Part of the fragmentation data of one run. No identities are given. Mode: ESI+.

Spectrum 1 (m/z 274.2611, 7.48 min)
m/z | relative abundance
:--- | :---
88.0468 | 11
97.0331 | 3
106.0593 | 8
117.0416 | 3
173.1157 | 3
191.0653 | 3
204.0745 | 4
230.1236 | 4
230.2300 | 3
254.2335 | 7
255.2310 | 3
256.2519 | 8
272.1411 | 3
274.2610 | 100

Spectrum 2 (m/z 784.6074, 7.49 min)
m/z | relative abundance
:--- | :---
86.0667 | 1
124.9748 | 2
184.0540 | 100
185.0571 | 6
186.0588 | 1
207.9807 | 4
415.2774 | 1
697.5405 | 26
698.5431 | 13
699.5502 | 4
710.5707 | 4
711.5793 | 2
782.5732 | 6
784.6086 | 19

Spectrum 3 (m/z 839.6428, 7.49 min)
m/z | relative abundance
:--- | :---
259.2309 | 2
276.2563 | 12
294.2678 | 2
384.3730 | 3
642.6212 | 8
643.6237 | 3
660.6359 | 3
697.5389 | 3
736.6116 | 5
737.6158 | 2
779.6324 | 4
784.6074 | 4
822.6806 | 3
839.6424 | 100

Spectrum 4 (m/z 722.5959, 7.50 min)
m/z | relative abundance
:--- | :---
120.9410 | 10
130.0618 | 23
222.1153 | 14
460.3577 | 50
461.3655 | 11
484.3614 | 26
601.5210 | 36
602.5185 | 21
621.4857 | 15
623.5009 | 50
624.5036 | 21
685.4322 | 13
719.4654 | 12
722.5952 | 100

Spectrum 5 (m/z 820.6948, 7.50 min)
m/z | relative abundance
:--- | :---
498.3759 | 21
500.3916 | 20
558.4701 | 26
575.5057 | 11
736.6110 | 12
737.6180 | 8
738.6161 | 8
758.5899 | 9
759.5939 | 12
762.6269 | 100
763.6330 | 61
764.6375 | 19
818.6890 | 16
820.7049 | 96

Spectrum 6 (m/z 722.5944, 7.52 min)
m/z | relative abundance
:--- | :---
120.9405 | 15
130.0616 | 27
222.1173 | 18
460.3580 | 44
461.3602 | 12
484.3597 | 25
599.5068 | 13
601.5203 | 31
602.5204 | 13
623.5009 | 44
624.5048 | 19
685.4418 | 11
719.4593 | 12
722.5961 | 100

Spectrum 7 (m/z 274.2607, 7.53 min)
m/z | relative abundance
:--- | :---
88.0450 | 11
106.0587 | 8
117.0437 | 3
191.0757 | 3
204.0760 | 3
217.0738 | 3
218.0869 | 3
233.1167 | 3
254.2345 | 7
256.2514 | 15
257.2525 | 3
274.2611 | 100

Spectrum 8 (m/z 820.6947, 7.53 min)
m/z | relative abundance
:--- | :---
236.1328 | 11
498.3778 | 15
499.3810 | 10
500.3900 | 16
558.4722 | 22
559.4790 | 7
736.6098 | 10
758.5895 | 8
762.6282 | 100
763.6318 | 54
764.6393 | 16
765.6486 | 7
818.6890 | 12
820.7068 | 87

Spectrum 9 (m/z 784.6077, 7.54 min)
m/z | relative abundance
:--- | :---
86.0676 | 1
124.9753 | 2
184.0539 | 100
185.0571 | 6
207.9800 | 4
415.2762 | 2
697.5399 | 34
698.5428 | 15
699.5488 | 5
700.5531 | 1
710.5720 | 5
711.5763 | 3
782.5750 | 6
784.6090 | 24

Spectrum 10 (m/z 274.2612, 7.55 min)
m/z | relative abundance
:--- | :---
88.0474 | 5
102.0648 | 5
106.0578 | 8
117.0426 | 6
191.0683 | 4
212.2115 | 3
230.2314 | 6
233.1185 | 5
254.2327 | 7
256.2515 | 18
257.2475 | 4
272.2267 | 5
274.2605 | 100

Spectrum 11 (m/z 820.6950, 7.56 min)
m/z | relative abundance
:--- | :---
480.3610 | 6
498.3767 | 20
500.3910 | 14
558.4707 | 20
736.6146 | 11
737.6202 | 6
758.5899 | 6
759.5932 | 6
762.6290 | 100
763.6300 | 54
764.6371 | 17
765.6433 | 6
818.6952 | 11
820.7052 | 73

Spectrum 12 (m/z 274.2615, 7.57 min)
m/z | relative abundance
:--- | :---
71.0531 | 4
88.0459 | 7
100.0490 | 3
106.0618 | 6
177.1060 | 3
178.0567 | 3
191.0695 | 5
205.0862 | 3
230.2324 | 4
231.1211 | 5
233.1105 | 4
254.2349 | 6
256.2499 | 19
274.2607 | 100

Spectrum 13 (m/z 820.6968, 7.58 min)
m/z | relative abundance
:--- | :---
236.1356 | 7
498.3807 | 15
500.3867 | 18
558.4703 | 11
736.6157 | 7
758.5929 | 9
759.5963 | 7
760.6143 | 9
762.6285 | 100
763.6299 | 44
764.6349 | 16
765.6390 | 6
818.6938 | 9
820.7069 | 67

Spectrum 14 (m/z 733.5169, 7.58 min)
m/z | relative abundance
:--- | :---
144.0787 | 4
162.0916 | 2
236.1342 | 28
456.3646 | 13
457.3677 | 2
474.3755 | 100
475.3788 | 18
476.3809 | 2
480.3647 | 11
498.3765 | 36
499.3804 | 7
500.3881 | 3
575.5009 | 4
731.6174 | 3

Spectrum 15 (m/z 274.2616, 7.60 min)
m/z | relative abundance
:--- | :---
88.0481 | 7
91.0269 | 5
102.0642 | 3
106.0615 | 6
230.1260 | 3
254.2328 | 6
256.2472 | 19
257.2545 | 3
272.1871 | 2
274.2602 | 100

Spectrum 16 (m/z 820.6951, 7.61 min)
m/z | relative abundance
:--- | :---
236.1336 | 9
498.3773 | 16
500.3905 | 16
501.3961 | 6
558.4684 | 12
736.6146 | 10
758.5900 | 9
759.5851 | 5
760.6058 | 7
762.6251 | 100
763.6323 | 49
764.6381 | 17
818.6967 | 6
820.7070 | 71

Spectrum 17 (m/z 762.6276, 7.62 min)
m/z | relative abundance
:--- | :---
236.1340 | 10
480.3649 | 4
482.3808 | 5
498.3755 | 15
499.3795 | 5
500.3914 | 31
501.3949 | 9
502.4011 | 2
575.5023 | 2
672.5273 | 7
673.5341 | 3
759.5963 | 4
760.6077 | 4
762.6270 | 100

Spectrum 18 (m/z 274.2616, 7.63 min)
m/z | relative abundance
:--- | :---
70.0336 | 4
88.0467 | 18
91.0297 | 4
102.0624 | 8
105.0428 | 7
106.0582 | 8
148.0640 | 4
230.2330 | 5
254.2310 | 9
256.2474 | 18
272.1414 | 4
272.1822 | 4
272.2154 | 4
274.2610 | 100

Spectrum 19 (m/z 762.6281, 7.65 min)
m/z | relative abundance
:--- | :---
236.1343 | 10
480.3654 | 4
482.3801 | 5
498.3762 | 15
499.3801 | 5
500.3915 | 30
501.3955 | 9
502.4008 | 3
575.5035 | 2
672.5272 | 7
673.5343 | 4
759.5978 | 5
760.6060 | 4
762.6276 | 100

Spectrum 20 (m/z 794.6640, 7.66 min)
m/z | relative abundance
:--- | :---
236.1338 | 7
456.3645 | 3
474.3758 | 20
498.3749 | 6
500.3935 | 5
576.5100 | 4
736.6107 | 100
737.6151 | 43
738.6234 | 26
739.6277 | 9
791.5289 | 13
791.6595 | 8
792.5338 | 10
792.6703 | 8

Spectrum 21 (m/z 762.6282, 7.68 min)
m/z | relative abundance
:--- | :---
236.1340 | 10
480.3667 | 4
482.3813 | 5
498.3765 | 15
499.3790 | 4
500.3923 | 31
501.3956 | 10
502.4005 | 3
575.5013 | 2
672.5284 | 7
673.5352 | 4
759.5974 | 5
760.6075 | 4
762.6282 | 100

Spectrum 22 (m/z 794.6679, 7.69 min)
m/z | relative abundance
:--- | :---
236.1355 | 5
474.3748 | 14
475.3736 | 7
498.3770 | 7
736.6130 | 100
737.6160 | 62
738.6201 | 31
739.6221 | 6
760.6090 | 4
776.6059 | 5
791.5380 | 30
791.6579 | 5
792.5353 | 22
792.6754 | 6

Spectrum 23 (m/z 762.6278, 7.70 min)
m/z | relative abundance
:--- | :---
144.0790 | 2
236.1340 | 10
480.3647 | 4
482.3801 | 5
498.3757 | 15
499.3803 | 5
500.3918 | 31
501.3951 | 9
502.4021 | 3
672.5283 | 7
673.5353 | 4
759.5979 | 5
760.6075 | 4
762.6281 | 100

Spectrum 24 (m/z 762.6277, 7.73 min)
m/z | relative abundance
:--- | :---
236.1338 | 12
480.3654 | 5
482.3804 | 5
498.3760 | 16
499.3785 | 5
500.3915 | 35
501.3948 | 11
502.4014 | 3
671.5246 | 2
672.5269 | 7
673.5358 | 4
759.5964 | 5
760.6070 | 4
762.6273 | 100

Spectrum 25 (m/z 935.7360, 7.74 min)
m/z | relative abundance
:--- | :---
184.0528 | 3
319.2181 | 3
599.5092 | 2
639.5015 | 5
653.4756 | 5
654.4858 | 2
655.4869 | 2
697.5364 | 2
736.6049 | 3
784.6069 | 3
805.5798 | 2
932.7192 | 6
933.7192 | 30
935.7367 | 100

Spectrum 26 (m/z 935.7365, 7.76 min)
m/z | relative abundance
:--- | :---
319.2128 | 4
339.2787 | 2
599.4954 | 2
639.4999 | 5
640.5089 | 3
653.4755 | 5
736.6135 | 3
758.5914 | 2
784.6118 | 4
931.6998 | 2
932.5743 | 2
932.6973 | 4
933.7174 | 23
935.7378 | 100

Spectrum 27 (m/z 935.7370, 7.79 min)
m/z | relative abundance
:--- | :---
184.0533 | 2
319.2136 | 2
639.5013 | 6
640.5071 | 4
653.4725 | 3
654.4880 | 2
697.5366 | 2
758.5923 | 2
784.6054 | 2
804.5509 | 2
847.6871 | 2
932.7032 | 3
933.7179 | 24
935.7360 | 100

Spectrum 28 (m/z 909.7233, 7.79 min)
m/z | relative abundance
:--- | :---
305.9685 | 3
319.2095 | 3
498.3761 | 10
499.3820 | 4
613.4847 | 9
614.4820 | 4
653.4702 | 5
697.5375 | 4
743.4466 | 3
758.6079 | 4
762.6243 | 3
784.6096 | 6
907.7056 | 8
909.7217 | 100

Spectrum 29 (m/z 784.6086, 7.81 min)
m/z | relative abundance
:--- | :---
184.0539 | 100
185.0565 | 5
207.9806 | 5
415.2748 | 4
417.2894 | 3
697.5395 | 82
698.5421 | 41
699.5479 | 13
700.5504 | 3
710.5710 | 13
711.5767 | 6
712.5812 | 2
782.5733 | 7
784.6077 | 58

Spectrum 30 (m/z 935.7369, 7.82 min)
m/z | relative abundance
:--- | :---
184.0537 | 2
320.2200 | 2
637.4799 | 2
639.5004 | 5
640.5052 | 2
653.4766 | 5
654.4753 | 2
763.6398 | 1
784.6141 | 3
785.6190 | 2
804.5692 | 2
932.7114 | 5
933.7167 | 20
935.7362 | 100

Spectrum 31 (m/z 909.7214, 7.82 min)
m/z | relative abundance
:--- | :---
319.2179 | 2
498.3739 | 6
499.3733 | 3
613.4838 | 10
614.4902 | 3
653.4728 | 3
736.6097 | 3
738.6326 | 2
743.4523 | 3
758.5958 | 4
762.6099 | 3
784.6110 | 3
907.7062 | 8
909.7202 | 100

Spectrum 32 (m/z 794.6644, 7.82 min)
m/z | relative abundance
:--- | :---
184.0533 | 3
194.9838 | 3
236.1351 | 6
474.3748 | 20
475.3771 | 6
498.3744 | 6
736.6104 | 100
737.6165 | 47
738.6185 | 24
739.6271 | 9
776.6107 | 3
791.6128 | 3
791.6619 | 3
792.6659 | 5

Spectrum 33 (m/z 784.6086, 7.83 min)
m/z | relative abundance
:--- | :---
184.0538 | 100
185.0567 | 6
207.9806 | 5
415.2760 | 4
417.2928 | 4
697.5396 | 89
698.5423 | 44
699.5488 | 13
700.5521 | 4
710.5715 | 14
711.5778 | 7
725.5358 | 2
782.5724 | 6
784.6089 | 59

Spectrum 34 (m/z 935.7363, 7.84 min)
m/z | relative abundance
:--- | :---
184.0527 | 2
319.2194 | 2
637.4740 | 1
639.4949 | 7
640.4987 | 4
653.4726 | 3
654.4738 | 2
739.4265 | 2
758.5808 | 1
784.6042 | 2
804.5507 | 2
932.7217 | 3
933.7180 | 18
935.7374 | 100

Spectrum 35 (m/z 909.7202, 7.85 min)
m/z | relative abundance
:--- | :---
319.2130 | 3
498.3792 | 7
613.4794 | 9
614.4872 | 4
653.4703 | 3
654.4805 | 3
743.4642 | 2
758.5978 | 4
759.5922 | 2
762.6246 | 3
763.6219 | 3
784.6007 | 3
907.6965 | 7
909.7198 | 100

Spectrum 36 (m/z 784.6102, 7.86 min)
m/z | relative abundance
:--- | :---
184.0541 | 100
185.0571 | 6
207.9810 | 5
415.2756 | 4
417.2921 | 3
697.5404 | 97
698.5446 | 45
699.5480 | 13
700.5539 | 3
710.5729 | 15
711.5737 | 8
725.5373 | 2
782.5756 | 6
784.6102 | 69

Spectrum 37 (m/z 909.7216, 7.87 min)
m/z | relative abundance
:--- | :---
319.2109 | 3
498.3763 | 5
499.3717 | 2
613.4814 | 10
614.4938 | 3
653.4722 | 4
697.5483 | 3
758.5961 | 2
762.6318 | 2
784.6060 | 3
785.6109 | 2
906.6871 | 2
907.7109 | 9
909.7201 | 100

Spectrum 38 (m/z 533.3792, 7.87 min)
m/z | relative abundance
:--- | :---
121.0751 | 2
123.0910 | 2
124.0252 | 2
221.0982 | 2
282.2659 | 4
299.2974 | 3
365.0938 | 11
449.2807 | 2
475.3772 | 2
485.3518 | 3
530.4731 | 3
531.3664 | 12
531.4819 | 4
533.3782 | 100

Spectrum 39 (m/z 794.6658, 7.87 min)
m/z | relative abundance
:--- | :---
236.1337 | 5
474.3746 | 21
475.3844 | 4
476.3803 | 2
498.3769 | 9
512.3467 | 3
736.6117 | 100
737.6138 | 50
738.6208 | 20
739.6338 | 7
763.4349 | 2
791.5998 | 2
791.6566 | 4
792.6678 | 3

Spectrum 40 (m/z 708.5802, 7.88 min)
m/z | relative abundance
:--- | :---
116.0435 | 16
208.1001 | 34
446.3409 | 78
447.3479 | 17
470.3394 | 49
474.3767 | 16
495.2674 | 27
551.3303 | 31
552.3271 | 17
607.3867 | 36
608.3904 | 18
663.4537 | 24
674.6088 | 66
708.5797 | 100

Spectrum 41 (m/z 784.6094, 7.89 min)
m/z | relative abundance
:--- | :---
184.0540 | 98
185.0572 | 7
207.9809 | 5
415.2763 | 3
417.2908 | 4
697.5406 | 100
698.5437 | 49
699.5493 | 15
700.5538 | 5
710.5715 | 16
711.5744 | 9
712.5800 | 2
782.5751 | 8
784.6104 | 70

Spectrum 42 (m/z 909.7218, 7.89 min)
m/z | relative abundance
:--- | :---
319.2177 | 3
498.3770 | 3
499.3777 | 2
613.4820 | 10
614.4909 | 3
615.4825 | 1
653.4731 | 5
654.4732 | 1
697.5429 | 2
743.4586 | 1
762.6217 | 2
784.5991 | 2
907.7047 | 11
909.7208 | 100

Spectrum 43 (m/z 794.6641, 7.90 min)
m/z | relative abundance
:--- | :---
194.9847 | 3
236.1363 | 4
456.3661 | 2
474.3770 | 20
475.3812 | 3
480.3644 | 4
498.3743 | 7
499.3794 | 3
500.3870 | 3
736.6120 | 100
737.6154 | 49
738.6244 | 22
739.6268 | 7
792.6668 | 4

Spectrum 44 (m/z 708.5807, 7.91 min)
m/z | relative abundance
:--- | :---
116.0449 | 19
172.0764 | 17
208.1008 | 65
378.2920 | 18
446.3424 | 72
470.3425 | 42
474.3735 | 16
495.2605 | 17
551.3242 | 26
607.3904 | 15
663.4507 | 24
674.6101 | 40
675.6094 | 26
708.5778 | 100

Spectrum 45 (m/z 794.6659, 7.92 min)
m/z | relative abundance
:--- | :---
236.1359 | 4
456.3629 | 2
474.3730 | 14
475.3764 | 4
476.3740 | 3
498.3734 | 8
736.6132 | 100
737.6174 | 52
738.6223 | 20
739.6290 | 5
762.6237 | 2
791.5339 | 3
791.6642 | 6
792.6658 | 7

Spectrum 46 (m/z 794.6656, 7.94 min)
m/z | relative abundance
:--- | :---
474.3757 | 22
475.3760 | 4
480.3611 | 3
498.3760 | 8
499.3779 | 2
713.5245 | 3
736.6113 | 100
737.6151 | 53
738.6256 | 22
739.6304 | 8
762.6232 | 2
791.6580 | 6
792.5064 | 2
792.6639 | 4

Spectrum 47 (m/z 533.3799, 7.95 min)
m/z | relative abundance
:--- | :---
122.0733 | 2
123.0140 | 2
135.0569 | 2
147.0988 | 2
181.0648 | 2
210.0339 | 2
282.2699 | 6
283.2650 | 2
365.0996 | 7
531.2263 | 2
531.2853 | 3
531.3762 | 7
531.4818 | 31
533.3786 | 100

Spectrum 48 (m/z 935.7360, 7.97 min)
m/z | relative abundance
:--- | :---
317.2015 | 2
319.2134 | 3
637.4698 | 1
639.4973 | 9
640.4990 | 4
651.4592 | 1
653.4753 | 4
654.4786 | 2
655.4990 | 1
697.5388 | 1
784.5959 | 1
932.7089 | 2
933.7220 | 17
935.7361 | 100

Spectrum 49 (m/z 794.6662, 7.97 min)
m/z | relative abundance
:--- | :---
236.1335 | 4
474.3744 | 15
480.3669 | 4
498.3732 | 9
499.3815 | 2
736.6100 | 100
737.6155 | 45
738.6242 | 23
739.6212 | 7
776.6005 | 2
791.5872 | 3
791.6531 | 5
792.6952 | 4
794.6724 | 3

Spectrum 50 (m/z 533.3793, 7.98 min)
m/z | relative abundance
:--- | :---
211.0751 | 2
255.1047 | 2
282.2664 | 4
365.0986 | 4
366.1033 | 3
375.2330 | 2
408.4064 | 2
485.3639 | 2
531.2788 | 2
531.3585 | 10
531.4851 | 83
533.3809 | 100

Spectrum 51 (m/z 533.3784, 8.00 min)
m/z | relative abundance
:--- | :---
105.0430 | 2
122.0759 | 2
184.9615 | 2
195.0822 | 2
225.0624 | 2
235.1122 | 3
281.2813 | 2
282.2663 | 5
365.0968 | 5
406.1874 | 2
486.3460 | 2
531.3629 | 9
531.4815 | 46
533.3788 | 100

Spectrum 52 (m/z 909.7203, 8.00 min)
m/z | relative abundance
:--- | :---
317.1957 | 7
498.3741 | 18
611.4615 | 5
613.4802 | 13
614.4866 | 9
653.4709 | 8
697.5316 | 4
758.5942 | 8
759.5945 | 4
762.6304 | 4
784.6130 | 12
785.6092 | 5
907.7031 | 82
909.7189 | 100

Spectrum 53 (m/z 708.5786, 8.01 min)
m/z | relative abundance
:--- | :---
116.0445 | 16
172.0768 | 17
208.1005 | 31
446.3412 | 90
470.3428 | 35
474.3745 | 17
495.2636 | 24
551.3297 | 22
607.3929 | 21
663.4525 | 17
674.6088 | 36
675.6111 | 18
705.5317 | 26
708.5771 | 100

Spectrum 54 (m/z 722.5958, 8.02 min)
m/z | relative abundance
:--- | :---
84.0506 | 11
120.9416 | 9
130.0618 | 31
222.1182 | 17
460.3579 | 46
461.3609 | 13
484.3601 | 25
485.3634 | 10
599.5078 | 9
601.5179 | 12
621.4818 | 8
623.5036 | 17
719.4591 | 8
722.5959 | 100

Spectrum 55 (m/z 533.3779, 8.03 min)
m/z | relative abundance
:--- | :---
121.0737 | 2
181.0662 | 2
205.0674 | 1
209.0584 | 3
281.2843 | 2
282.2610 | 6
299.2933 | 2
365.0969 | 4
447.2652 | 2
531.2396 | 2
531.3177 | 2
531.3668 | 9
531.4799 | 14
533.3781 | 100

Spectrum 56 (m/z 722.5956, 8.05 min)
m/z | relative abundance
:--- | :---
84.0508 | 14
130.0619 | 24
222.1173 | 24
460.3593 | 52
461.3620 | 14
484.3592 | 30
485.3600 | 8
601.5195 | 11
602.5251 | 8
621.4862 | 9
623.5012 | 21
676.5934 | 7
719.4572 | 8
722.5963 | 100

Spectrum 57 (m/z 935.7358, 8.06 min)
m/z | relative abundance
:--- | :---
317.1978 | 8
319.2119 | 4
637.4893 | 3
639.4961 | 9
640.5062 | 6
651.4651 | 5
653.4782 | 4
784.6143 | 3
785.6230 | 2
932.7054 | 8
933.2303 | 3
933.7218 | 76
934.1989 | 3
935.7374 | 100

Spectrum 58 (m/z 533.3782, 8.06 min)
m/z | relative abundance
:--- | :---
105.0416 | 3
282.2660 | 5
308.1425 | 1
319.1814 | 2
365.0984 | 8
366.0985 | 2
531.2546 | 2
531.2990 | 2
531.3767 | 10
531.4786 | 7
533.3785 | 100

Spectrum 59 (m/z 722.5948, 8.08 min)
m/z | relative abundance
:--- | :---
84.0510 | 9
130.0614 | 28
222.1172 | 16
460.3586 | 42
461.3625 | 11
484.3594 | 22
485.3608 | 7
601.5209 | 14
621.4846 | 7
622.4887 | 6
623.5003 | 13
676.5908 | 7
685.4424 | 7
722.5957 | 100

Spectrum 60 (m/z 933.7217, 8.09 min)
m/z | relative abundance
:--- | :---
184.0516 | 3
317.1977 | 7
637.4844 | 3
639.4986 | 8
653.4738 | 5
762.6243 | 3
763.6241 | 3
784.6075 | 5
785.6100 | 4
930.2327 | 16
930.7002 | 3
931.2292 | 11
931.6994 | 21
933.7206 | 100

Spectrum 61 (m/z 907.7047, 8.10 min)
m/z | relative abundance
:--- | :---
305.9700 | 3
317.1998 | 5
498.3781 | 6
611.4654 | 3
613.4859 | 6
651.4536 | 4
653.4749 | 3
697.5459 | 4
743.4724 | 3
758.5924 | 5
762.6256 | 3
784.6115 | 8
905.6796 | 6
907.7024 | 100

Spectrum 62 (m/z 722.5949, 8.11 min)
m/z | relative abundance
:--- | :---
84.0510 | 11
102.0278 | 7
130.0627 | 31
222.1164 | 21
414.3549 | 7
460.3593 | 51
461.3636 | 13
484.3603 | 26
485.3623 | 7
601.5135 | 11
623.5032 | 15
685.4368 | 8
719.4593 | 8
722.5948 | 100

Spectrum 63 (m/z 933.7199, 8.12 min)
m/z | relative abundance
:--- | :---
317.2016 | 10
637.4896 | 3
639.4957 | 6
651.4561 | 4
653.4706 | 2
698.5351 | 2
784.6071 | 5
929.7131 | 3
930.2308 | 18
930.6832 | 4
930.7383 | 2
931.2290 | 20
931.7020 | 14
933.7224 | 100

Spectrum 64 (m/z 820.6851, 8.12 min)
m/z | relative abundance
:--- | :---
498.3731 | 8
500.3906 | 14
558.4684 | 6
671.5216 | 6
672.5286 | 5
736.6073 | 4
758.5938 | 10
759.5939 | 10
760.6039 | 5
762.6276 | 100
763.6292 | 43
764.6339 | 19
765.6409 | 6
818.6901 | 5

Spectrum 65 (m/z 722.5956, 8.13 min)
m/z | relative abundance
:--- | :---
84.0511 | 9
130.0619 | 42
222.1179 | 30
460.3597 | 51
461.3634 | 17
484.3597 | 35
485.3625 | 8
601.5162 | 11
621.4860 | 9
623.5019 | 20
676.5893 | 10
685.4343 | 10
719.4545 | 9
722.5961 | 100

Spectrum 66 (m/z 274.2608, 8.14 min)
m/z | relative abundance
:--- | :---
70.0334 | 5
71.0529 | 3
88.0476 | 4
102.0663 | 2
106.0610 | 8
109.0147 | 2
191.0695 | 3
230.1235 | 4
230.2334 | 3
233.1193 | 2
254.2361 | 7
256.2486 | 21
272.2251 | 3
274.2612 | 100

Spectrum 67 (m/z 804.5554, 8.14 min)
m/z | relative abundance
:--- | :---
146.9593 | 94
599.5065 | 18
621.4870 | 95
622.4916 | 44
623.4967 | 19
714.5310 | 15
717.4459 | 22
736.6027 | 14
745.4803 | 62
746.4871 | 30
747.4934 | 23
801.5859 | 100
802.5869 | 65
804.5582 | 91

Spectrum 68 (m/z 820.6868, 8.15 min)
m/z | relative abundance
:--- | :---
236.1335 | 5
480.3672 | 5
498.3789 | 12
500.3913 | 10
501.3978 | 4
671.5227 | 7
692.6180 | 4
758.5939 | 10
759.5958 | 9
760.6002 | 5
762.6276 | 100
763.6317 | 61
764.6344 | 18
765.6543 | 6

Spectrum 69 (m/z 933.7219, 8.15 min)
m/z | relative abundance
:--- | :---
317.1968 | 6
637.4774 | 5
638.4913 | 2
639.5047 | 5
640.5040 | 2
651.4563 | 4
697.5479 | 2
784.6050 | 3
804.5757 | 2
930.2254 | 4
931.2290 | 6
931.7061 | 9
932.2213 | 2
933.7192 | 100

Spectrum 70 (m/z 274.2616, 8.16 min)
m/z | relative abundance
:--- | :---
88.0492 | 5
102.0651 | 4
106.0577 | 9
117.0457 | 4
179.0673 | 3
191.0684 | 5
216.1183 | 2
218.0930 | 3
230.1250 | 4
233.1162 | 6
254.2356 | 5
256.2490 | 13
257.2494 | 3
274.2602 | 100

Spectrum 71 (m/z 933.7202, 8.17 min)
m/z | relative abundance
:--- | :---
317.1992 | 9
637.4789 | 6
639.4990 | 4
640.5005 | 2
651.4609 | 4
758.5889 | 2
762.6296 | 2
784.6197 | 3
785.6288 | 2
929.7167 | 2
930.2294 | 3
931.2203 | 3
931.7059 | 10
933.7199 | 100

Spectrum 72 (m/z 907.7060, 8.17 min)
m/z | relative abundance
:--- | :---
317.1994 | 7
498.3697 | 3
611.4683 | 5
613.4759 | 3
651.4615 | 5
697.5351 | 3
736.6087 | 2
741.4388 | 2
758.5908 | 3
762.6265 | 3
763.6385 | 2
784.6176 | 6
905.6927 | 4
907.7061 | 100

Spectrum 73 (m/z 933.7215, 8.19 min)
m/z | relative abundance
:--- | :---
317.1957 | 6
318.2022 | 2
637.4742 | 2
638.4847 | 3
639.4995 | 3
651.4622 | 4
652.4687 | 2
758.5941 | 2
762.6324 | 3
763.6232 | 2
784.6093 | 3
804.5593 | 2
931.7002 | 6
933.7211 | 100

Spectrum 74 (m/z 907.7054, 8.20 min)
m/z | relative abundance
:--- | :---
317.1989 | 8
498.3737 | 3
611.4587 | 3
614.4938 | 2
651.4512 | 3
671.5204 | 2
737.6187 | 2
758.5949 | 2
759.6002 | 2
762.6313 | 2
784.6130 | 4
785.6031 | 2
905.6893 | 5
907.7041 | 100

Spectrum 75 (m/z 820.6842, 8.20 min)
m/z | relative abundance
:--- | :---
236.1346 | 6
498.3786 | 7
500.3907 | 11
501.3997 | 4
671.5209 | 5
672.5269 | 4
736.6146 | 4
758.5974 | 7
759.5974 | 11
760.6039 | 6
762.6255 | 100
763.6299 | 47
764.6337 | 17
765.6431 | 4

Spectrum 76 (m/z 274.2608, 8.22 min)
m/z | relative abundance
:--- | :---
88.0479 | 7
91.0244 | 3
102.0653 | 4
105.0420 | 6
106.0585 | 15
191.0656 | 5
205.0823 | 4
218.0912 | 4
230.1243 | 4
230.2315 | 4
256.2476 | 21
257.2535 | 4
274.2604 | 100

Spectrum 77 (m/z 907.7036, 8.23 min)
m/z | relative abundance
:--- | :---
317.1997 | 9
318.2014 | 2
406.3022 | 2
498.3783 | 2
611.4614 | 7
612.4758 | 2
613.4758 | 2
651.4661 | 4
736.6097 | 3
737.6119 | 2
758.5958 | 3
784.6071 | 8
905.6923 | 6
907.7045 | 100

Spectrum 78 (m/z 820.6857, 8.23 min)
m/z | relative abundance
:--- | :---
498.3772 | 10
500.3905 | 11
539.3739 | 4
558.4746 | 5
671.5219 | 9
736.6105 | 5
758.5891 | 11
759.5906 | 9
760.6072 | 4
762.6275 | 100
763.6305 | 54
764.6398 | 16
765.6439 | 6
818.6859 | 4

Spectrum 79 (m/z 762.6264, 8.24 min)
m/z | relative abundance
:--- | :---
236.1336 | 14
480.3641 | 5
482.3797 | 5
498.3754 | 18
499.3792 | 6
500.3906 | 35
501.3943 | 10
502.4021 | 4
671.5220 | 2
672.5259 | 11
673.5323 | 4
759.5952 | 8
760.6053 | 4
762.6262 | 100

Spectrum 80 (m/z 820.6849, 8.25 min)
m/z | relative abundance
:--- | :---
498.3704 | 7
500.3918 | 13
501.4019 | 4
559.4767 | 4
671.5199 | 4
672.5284 | 5
736.6111 | 4
758.5941 | 7
759.5953 | 10
760.6013 | 5
762.6269 | 100
763.6304 | 44
764.6392 | 24
765.6487 | 5

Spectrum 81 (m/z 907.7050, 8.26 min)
m/z | relative abundance
:--- | :---
305.9686 | 3
317.1995 | 6
498.3752 | 4
611.4686 | 4
613.4821 | 6
651.4556 | 6
697.5346 | 4
737.6115 | 3
758.5981 | 6
762.6346 | 4
784.6036 | 8
785.6149 | 3
905.6907 | 10
907.7050 | 100

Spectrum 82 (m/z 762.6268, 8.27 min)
m/z | relative abundance
:--- | :---
236.1337 | 12
480.3640 | 4
482.3795 | 5
498.3747 | 17
499.3780 | 5
500.3909 | 35
501.3940 | 10
502.4023 | 4
671.5221 | 3
672.5262 | 11
673.5323 | 5
759.5957 | 7
760.6028 | 4
762.6257 | 100

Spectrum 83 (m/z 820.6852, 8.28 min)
m/z | relative abundance
:--- | :---
236.1331 | 5
498.3717 | 7
500.3887 | 12
501.3929 | 5
671.5237 | 6
672.5267 | 6
736.6105 | 4
758.5945 | 11
759.5986 | 8
760.6004 | 5
762.6260 | 100
763.6287 | 51
764.6317 | 20
765.6428 | 5

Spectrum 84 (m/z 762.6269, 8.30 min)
m/z | relative abundance
:--- | :---
236.1335 | 14
480.3637 | 4
482.3800 | 6
498.3752 | 17
499.3784 | 5
500.3906 | 34
501.3943 | 11
502.4017 | 4
671.5218 | 2
672.5261 | 11
673.5325 | 4
759.5959 | 7
760.6047 | 5
762.6262 | 100

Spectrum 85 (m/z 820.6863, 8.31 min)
m/z | relative abundance
:--- | :---
498.3788 | 8
500.3942 | 12
501.3959 | 5
539.3703 | 4
558.4693 | 4
671.5217 | 6
672.5248 | 4
758.5925 | 11
759.5919 | 10
760.6016 | 5
762.6277 | 100
763.6273 | 44
764.6348 | 21
765.6345 | 6

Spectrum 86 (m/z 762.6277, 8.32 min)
m/z | relative abundance
:--- | :---
236.1343 | 13
480.3642 | 4
482.3804 | 5
498.3761 | 17
499.3792 | 5
500.3911 | 35
501.3945 | 11
502.4035 | 4
671.5231 | 3
672.5271 | 10
673.5327 | 4
759.5956 | 7
760.6048 | 4
762.6272 | 100

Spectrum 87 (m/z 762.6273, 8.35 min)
m/z | relative abundance
:--- | :---
236.1337 | 11
480.3642 | 5
482.3802 | 6
498.3757 | 18
499.3791 | 5
500.3911 | 35
501.3953 | 10
502.4030 | 4
671.5223 | 2
672.5266 | 11
673.5333 | 5
759.5954 | 7
760.6041 | 4
762.6266 | 100

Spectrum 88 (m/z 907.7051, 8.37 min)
m/z | relative abundance
:--- | :---
317.1996 | 6
406.3069 | 4
498.3796 | 4
611.4610 | 7
613.4796 | 6
651.4606 | 4
697.5354 | 5
736.6047 | 4
758.5878 | 6
784.6069 | 8
785.6125 | 4
904.6595 | 4
905.6895 | 14
907.7053 | 100

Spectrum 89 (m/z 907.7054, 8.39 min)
m/z | relative abundance
:--- | :---
317.1980 | 8
318.2029 | 3
498.3728 | 6
611.4658 | 8
613.4807 | 6
651.4642 | 4
652.4634 | 3
697.5302 | 6
736.6107 | 4
758.5922 | 3
762.6385 | 5
784.6083 | 9
905.6912 | 24
907.7057 | 100

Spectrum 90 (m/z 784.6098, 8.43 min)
m/z | relative abundance
:--- | :---
184.0540 | 35
185.0561 | 2
415.2761 | 4
417.2920 | 3
419.3067 | 2
697.5397 | 100
698.5435 | 46
699.5507 | 19
700.5565 | 6
710.5721 | 16
711.5757 | 7
712.5805 | 3
782.5764 | 3
784.6096 | 67

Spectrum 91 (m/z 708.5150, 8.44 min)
m/z | relative abundance
:--- | :---
208.0993 | 8
439.2010 | 15
446.3413 | 14
495.2634 | 77
496.2675 | 33
551.3278 | 100
552.3300 | 45
553.3323 | 9
607.3891 | 87
608.3953 | 45
663.4551 | 74
664.4596 | 41
665.4594 | 10
674.6063 | 9

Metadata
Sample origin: Cortinarius causticus
Acquired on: impact HD
This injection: material: mushroom fruiting body tissue; extract: methanol; setting: wild collected, mushroom festival, rural
Study: Mount Pisgah Mushrooms 2019 Samples
Accession: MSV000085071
